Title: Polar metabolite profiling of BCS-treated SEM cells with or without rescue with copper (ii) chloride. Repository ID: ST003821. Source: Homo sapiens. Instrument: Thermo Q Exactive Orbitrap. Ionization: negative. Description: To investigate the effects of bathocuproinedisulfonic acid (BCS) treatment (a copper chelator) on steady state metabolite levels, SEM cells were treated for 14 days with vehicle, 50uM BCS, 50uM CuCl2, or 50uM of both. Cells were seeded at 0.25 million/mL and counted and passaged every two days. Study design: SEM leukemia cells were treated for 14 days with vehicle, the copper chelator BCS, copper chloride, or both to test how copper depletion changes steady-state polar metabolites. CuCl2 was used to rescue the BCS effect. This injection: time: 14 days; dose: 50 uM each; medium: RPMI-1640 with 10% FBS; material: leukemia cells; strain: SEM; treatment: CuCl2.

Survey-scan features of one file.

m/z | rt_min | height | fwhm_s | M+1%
215.056 | 7.70 | 1.1e5 | 19 | -
169.000 | 7.73 | 2.0e5 | 52 | -
198.954 | 7.73 | 1.9e5 | 28 | -
294.010 | 7.73 | 1.4e5 | 18 | -
324.066 | 7.73 | 1.3e5 | 24 | -
173.082 | 7.73 | 1.3e5 | 15 | -
325.998 | 7.75 | 1.0e5 | 16 | -
185.057 | 7.75 | 5.8e5 | 21 | -
93.034 | 7.75 | 2.6e5 | 48 | -
215.067 | 7.75 | 2.4e5 | 21 | -
251.041 | 7.75 | 1.1e5 | 18 | -
149.010 | 7.75 | 1.0e5 | 16 | -
341.833 | 7.78 | 4.4e5 | 6 | -
213.982 | 7.78 | 2.1e5 | 55 | -
159.066 | 7.78 | 1.6e5 | 50 | -
339.835 | 7.80 | 2.9e5 | 6 | -
357.083 | 7.80 | 1.1e5 | 24 | -
143.108 | 7.80 | 1.0e6 | 33 | -
323.062 | 7.80 | 1.0e6 | 27 | -
96.977 | 7.80 | 2.7e5 | 51 | -
411.955 | 7.80 | 2.7e5 | 15 | -
151.997 | 7.80 | 2.4e5 | 10 | -
316.981 | 7.80 | 2.3e5 | 16 | -
323.079 | 7.80 | 2.0e5 | 10 | -
222.765 | 7.80 | 1.7e5 | 7 | -
80.917 | 7.80 | 1.7e5 | 10 | -
154.015 | 7.80 | 1.4e5 | 48 | -
187.061 | 7.80 | 1.2e5 | 16 | -
181.014 | 7.80 | 1.2e5 | 9 | -
110.025 | 7.80 | 1.1e5 | 37 | -
343.830 | 7.80 | 1.1e5 | 9 | -
287.964 | 7.80 | 1.1e5 | 9 | -
204.051 | 7.83 | 3.6e5 | 30 | -
338.015 | 7.83 | 2.4e5 | 46 | -
78.919 | 7.83 | 1.6e5 | 9 | -
179.056 | 7.83 | 1.4e5 | 24 | -
295.885 | 7.85 | 6.1e5 | 6 | -
343.068 | 7.85 | 5.8e5 | 10 | 16
531.968 | 7.85 | 4.5e5 | 9 | 28
297.883 | 7.85 | 4.3e5 | 7 | -
349.090 | 7.85 | 1.7e5 | 9 | -
205.035 | 7.85 | 1.7e5 | 25 | -
350.078 | 7.85 | 1.7e5 | 9 | -
224.763 | 7.85 | 1.6e5 | 6 | -
123.902 | 7.85 | 1.5e5 | 9 | -
115.004 | 7.85 | 1.5e5 | 13 | -
238.979 | 7.85 | 1.5e5 | 14 | -
299.880 | 7.85 | 1.4e5 | 4 | -
169.087 | 7.85 | 1.3e5 | 33 | -
507.035 | 7.85 | 1.2e5 | 15 | 23
409.079 | 7.87 | 1.4e5 | 8 | -
163.113 | 7.88 | 1.9e5 | 49 | -
379.069 | 7.88 | 1.6e5 | 15 | -
210.041 | 7.88 | 1.6e5 | 10 | -
243.486 | 7.88 | 1.4e5 | 9 | -
146.025 | 7.88 | 1.1e5 | 25 | -
379.089 | 7.88 | 1.0e5 | 24 | -
182.989 | 7.88 | 1.0e5 | 10 | -
351.074 | 7.89 | 5.9e5 | 10 | 11
344.976 | 7.90 | 6.2e5 | 13 | 12
336.075 | 7.90 | 4.0e5 | 7 | -
363.074 | 7.90 | 2.3e5 | 9 | -
262.056 | 7.90 | 1.7e5 | 21 | -
343.981 | 7.90 | 1.6e5 | 12 | -
421.080 | 7.90 | 1.6e5 | 13 | -
170.009 | 7.90 | 1.5e5 | 48 | -
422.953 | 7.90 | 1.2e5 | 9 | -
201.113 | 7.90 | 1.2e5 | 27 | -
363.057 | 7.90 | 1.1e5 | 13 | -
131.035 | 7.93 | 3.3e5 | 18 | -
131.018 | 7.93 | 2.0e5 | 10 | -
235.170 | 7.93 | 1.7e5 | 33 | -
361.990 | 7.93 | 1.4e5 | 12 | -
253.093 | 7.93 | 1.2e5 | 12 | -
440.965 | 7.93 | 1.1e5 | 13 | -
249.991 | 7.93 | 1.0e5 | 4 | -
270.008 | 7.95 | 1.3e6 | 9 | 8
389.073 | 7.95 | 9.9e5 | 21 | 17
362.054 | 7.95 | 5.7e5 | 12 | -
407.084 | 7.95 | 4.8e5 | 9 | -
362.986 | 7.95 | 1.9e5 | 9 | -
334.058 | 7.95 | 1.8e5 | 10 | -
136.863 | 7.95 | 1.5e5 | 12 | -
216.051 | 7.95 | 1.4e5 | 27 | -
163.081 | 7.95 | 1.3e5 | 7 | -
395.064 | 7.95 | 1.2e5 | 15 | -
351.036 | 7.95 | 1.2e5 | 16 | -
126.020 | 7.95 | 1.1e5 | 10 | -
319.029 | 7.95 | 1.0e5 | 6 | -
201.041 | 7.98 | 1.3e6 | 18 | 9
243.051 | 7.98 | 1.3e6 | 7 | 10
321.083 | 7.98 | 2.0e5 | 19 | -
361.058 | 7.98 | 2.0e5 | 13 | -
135.024 | 7.98 | 1.7e5 | 6 | -
310.003 | 7.98 | 1.6e5 | 13 | -
434.040 | 7.98 | 1.5e5 | 7 | -
394.759 | 7.98 | 1.2e5 | 9 | -
247.994 | 7.99 | 2.6e5 | 12 | -
349.078 | 7.99 | 1.1e5 | 10 | -
277.037 | 8.00 | 6.5e5 | 16 | -
249.062 | 8.00 | 2.7e5 | 34 | -
169.016 | 8.00 | 2.6e5 | 50 | -
307.066 | 8.00 | 2.1e5 | 14 | -
266.002 | 8.00 | 1.5e5 | 12 | -
333.027 | 8.00 | 1.5e5 | 6 | -
327.048 | 8.00 | 1.4e5 | 9 | -
477.069 | 8.00 | 1.1e5 | 15 | -
349.058 | 8.00 | 1.0e5 | 16 | -
287.052 | 8.02 | 9.1e5 | 10 | 12
305.032 | 8.02 | 6.7e5 | 9 | -
266.998 | 8.02 | 6.3e5 | 12 | -
363.038 | 8.02 | 2.7e5 | 13 | -
323.043 | 8.02 | 2.0e5 | 7 | -
389.053 | 8.02 | 1.1e5 | 6 | -
376.050 | 8.02 | 6.4e5 | 22 | -
437.094 | 8.02 | 4.2e5 | 9 | 22
297.047 | 8.02 | 4.0e5 | 52 | -
111.020 | 8.02 | 3.1e5 | 7 | -
578.932 | 8.02 | 2.7e5 | 10 | 28
353.090 | 8.02 | 2.4e5 | 6 | -
222.062 | 8.02 | 2.4e5 | 4 | -
193.014 | 8.02 | 1.7e5 | 15 | -
248.054 | 8.02 | 1.4e5 | 7 | -
134.018 | 8.02 | 1.2e5 | 12 | -
465.069 | 8.02 | 1.1e5 | 11 | -
319.048 | 8.02 | 1.1e5 | 12 | -
495.079 | 8.02 | 1.1e5 | 7 | -
276.041 | 8.04 | 2.0e5 | 10 | -
247.063 | 8.04 | 1.9e5 | 10 | -
449.074 | 8.04 | 1.2e5 | 13 | -
431.031 | 8.04 | 1.1e5 | 10 | -
165.029 | 8.05 | 1.3e6 | 9 | -
369.014 | 8.05 | 8.8e5 | 8 | 11
290.057 | 8.05 | 5.2e5 | 6 | -
353.053 | 8.05 | 4.1e5 | 9 | -
309.052 | 8.05 | 4.1e5 | 9 | -
229.959 | 8.05 | 3.4e5 | 11 | -
304.036 | 8.05 | 2.6e5 | 7 | -
446.991 | 8.05 | 2.4e5 | 9 | -
272.054 | 8.05 | 2.4e5 | 9 | -
189.021 | 8.05 | 2.3e5 | 10 | -
231.032 | 8.05 | 2.1e5 | 6 | -
558.999 | 8.05 | 2.0e5 | 10 | 26
423.078 | 8.05 | 1.9e5 | 7 | -
562.066 | 8.05 | 1.9e5 | 9 | -
343.052 | 8.05 | 1.6e5 | 9 | -
264.061 | 8.05 | 1.5e5 | 10 | -
365.073 | 8.05 | 1.2e5 | 4 | -
162.839 | 8.07 | 2.7e5 | 13 | -
377.053 | 8.07 | 1.8e5 | 13 | -
236.106 | 8.07 | 1.7e5 | 6 | -
609.957 | 8.07 | 1.5e5 | 4 | -
278.041 | 8.07 | 1.3e5 | 7 | -
255.051 | 8.07 | 1.2e5 | 6 | -
409.100 | 8.07 | 1.1e5 | 10 | -
293.069 | 8.09 | 1.2e6 | 6 | 10
375.086 | 8.09 | 1.9e5 | 4 | -
355.070 | 8.09 | 1.6e5 | 9 | -
164.982 | 8.10 | 7.2e5 | 6 | -
163.079 | 8.10 | 5.4e5 | 16 | -
167.021 | 8.10 | 4.7e5 | 9 | -
402.991 | 8.10 | 4.1e5 | 9 | -
212.002 | 8.10 | 3.2e5 | 39 | -
292.072 | 8.10 | 3.0e5 | 9 | -
191.037 | 8.10 | 3.0e5 | 4 | -
92.928 | 8.10 | 2.7e5 | 9 | -
449.007 | 8.10 | 2.2e5 | 10 | -
193.036 | 8.10 | 1.9e5 | 6 | -
352.058 | 8.10 | 1.5e5 | 13 | -
394.754 | 8.10 | 1.5e5 | 9 | -
458.041 | 8.10 | 1.4e5 | 13 | -
580.981 | 8.10 | 1.4e5 | 4 | -
537.069 | 8.10 | 1.4e5 | 6 | -
263.020 | 8.10 | 1.3e5 | 6 | -
288.976 | 8.10 | 1.1e5 | 6 | -
349.039 | 8.12 | 1.1e6 | 15 | 15
230.067 | 8.12 | 1.7e5 | 10 | -
371.029 | 8.12 | 1.1e6 | 7 | 11
269.014 | 8.12 | 7.8e5 | 8 | -
117.019 | 8.12 | 7.4e5 | 7 | -
197.808 | 8.12 | 6.7e5 | 21 | -
195.811 | 8.12 | 5.9e5 | 7 | -
365.084 | 8.12 | 3.8e5 | 4 | -
305.024 | 8.12 | 3.5e5 | 11 | -
394.009 | 8.12 | 2.8e5 | 11 | -
374.113 | 8.12 | 2.7e5 | 13 | -
268.018 | 8.12 | 2.6e5 | 7 | -
86.025 | 8.12 | 2.4e5 | 15 | -
451.022 | 8.12 | 2.4e5 | 4 | -
365.013 | 8.12 | 2.3e5 | 9 | -
283.046 | 8.12 | 2.1e5 | 4 | -
376.128 | 8.12 | 1.8e5 | 7 | -
366.970 | 8.12 | 1.6e5 | 7 | -
393.983 | 8.12 | 1.4e5 | 6 | -
351.055 | 8.15 | 1.7e6 | 9 | -
134.988 | 8.15 | 1.5e6 | 6 | -
373.045 | 8.15 | 9.1e5 | 5 | -
349.014 | 8.15 | 8.1e5 | 7 | 17
211.001 | 8.15 | 8.1e5 | 9 | -
166.074 | 8.15 | 5.0e5 | 10 | -
